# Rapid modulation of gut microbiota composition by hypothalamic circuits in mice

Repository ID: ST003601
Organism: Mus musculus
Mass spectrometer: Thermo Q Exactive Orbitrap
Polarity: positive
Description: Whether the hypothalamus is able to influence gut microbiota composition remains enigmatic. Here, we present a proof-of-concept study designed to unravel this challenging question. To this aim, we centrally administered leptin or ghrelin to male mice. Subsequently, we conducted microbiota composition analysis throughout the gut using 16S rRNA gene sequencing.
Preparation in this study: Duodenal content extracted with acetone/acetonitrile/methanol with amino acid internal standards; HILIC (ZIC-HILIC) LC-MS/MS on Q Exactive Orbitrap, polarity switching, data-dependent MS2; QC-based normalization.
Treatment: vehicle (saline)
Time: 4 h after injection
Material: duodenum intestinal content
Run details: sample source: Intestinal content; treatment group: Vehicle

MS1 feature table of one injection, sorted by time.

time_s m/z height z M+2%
748 154.0723 5.2e4 - -
748 210.1123 4.8e4 - -
748 147.1154 4.6e4 - -
748 167.1179 4.2e4 - -
751 152.0648 2.3e5 - -
751 435.2714 2.1e5 - -
751 121.0841 1.5e5 - -
751 132.0967 1.4e5 - -
751 114.0558 1.3e5 - -
751 114.0740 1.3e5 - -
751 231.1701 1.2e5 - -
751 230.1134 1.1e5 - -
751 143.0816 1.1e5 - -
751 215.1389 1.1e5 - -
751 201.1233 1.0e5 - -
751 143.1179 9.0e4 - -
751 382.2446 7.3e4 - -
751 181.0720 5.5e4 - -
751 120.0905 5.4e4 - -
751 165.1022 5.3e4 - -
751 145.0971 5.2e4 - -
751 126.0915 5.1e4 - -
751 183.0845 5.1e4 - -
751 219.1338 5.0e4 - -
751 206.1176 4.9e4 - -
751 171.0765 4.9e4 - -
751 179.1179 4.8e4 - -
751 183.9887 4.7e4 - -
751 213.1233 4.5e4 - -
751 126.1278 4.1e4 - -
754 640.4391 1.4e6 1 -
754 204.0867 1.5e5 - -
754 132.1071 1.0e5 - -
754 306.1292 7.6e4 - -
754 114.0769 7.2e4 - -
754 233.1496 6.6e4 - -
754 140.0705 6.5e4 - -
754 300.2893 5.3e4 - -
754 302.0632 5.1e4 - -
754 158.0964 4.9e4 - -
754 256.1752 4.9e4 - -
754 167.0817 4.6e4 - -
754 176.0921 4.5e4 - -
754 107.0493 4.3e4 - -
754 149.0712 4.1e4 - -
754 152.0585 4.1e4 - -
754 118.1225 3.9e4 - -
754 158.0679 3.9e4 - -
754 199.1078 3.9e4 - -
757 79.9898 1.3e6 - -
757 401.2868 9.0e5 1 -
757 114.0716 3.9e5 - -
757 113.0710 3.2e5 - -
757 114.0912 1.8e5 - -
757 469.2223 6.1e4 - -
757 81.0643 6.1e4 - -
757 95.0635 5.4e4 - -
757 138.0663 4.5e4 - -
757 324.2894 4.3e4 - -
757 170.0812 3.8e4 - -
760 114.0621 8.4e5 - -
760 67.0418 5.3e5 - -
760 129.1023 3.8e5 - -
760 510.3039 1.3e5 - -
760 305.1454 1.1e5 - -
760 82.0527 1.0e5 - -
760 124.0587 9.8e4 - -
760 469.2768 8.6e4 - -
760 759.5714 8.2e4 - -
760 172.0717 7.2e4 - -
760 97.0396 6.1e4 - -
760 402.2129 5.8e4 - -
760 168.1130 4.8e4 - -
760 455.2403 4.7e4 - -
760 245.1858 4.6e4 - -
760 98.0713 4.4e4 - -
764 198.0526 1.4e6 - -
764 498.3399 7.5e5 1 -
764 242.1150 6.8e5 - -
764 453.2819 5.2e5 - -
764 249.6735 4.5e5 - -
764 248.1239 3.8e5 - -
764 122.0812 3.5e5 - -
764 610.3555 3.3e5 1 -
764 173.0210 2.7e5 - -
764 254.0188 1.6e5 - -
764 146.0924 1.2e5 - -
764 518.3097 1.1e5 - -
764 354.2135 9.0e4 - -
764 786.5989 8.2e4 - -
764 569.4017 5.8e4 - -
764 130.0611 5.8e4 - -
764 200.1031 5.4e4 - -
764 150.1126 4.5e4 - -
767 363.1871 2.8e5 - -
767 489.2303 1.4e5 - -
767 470.3335 1.2e5 - -
767 782.3797 1.0e5 - -
767 178.1226 5.1e4 - -
770 234.1084 4.1e5 - -
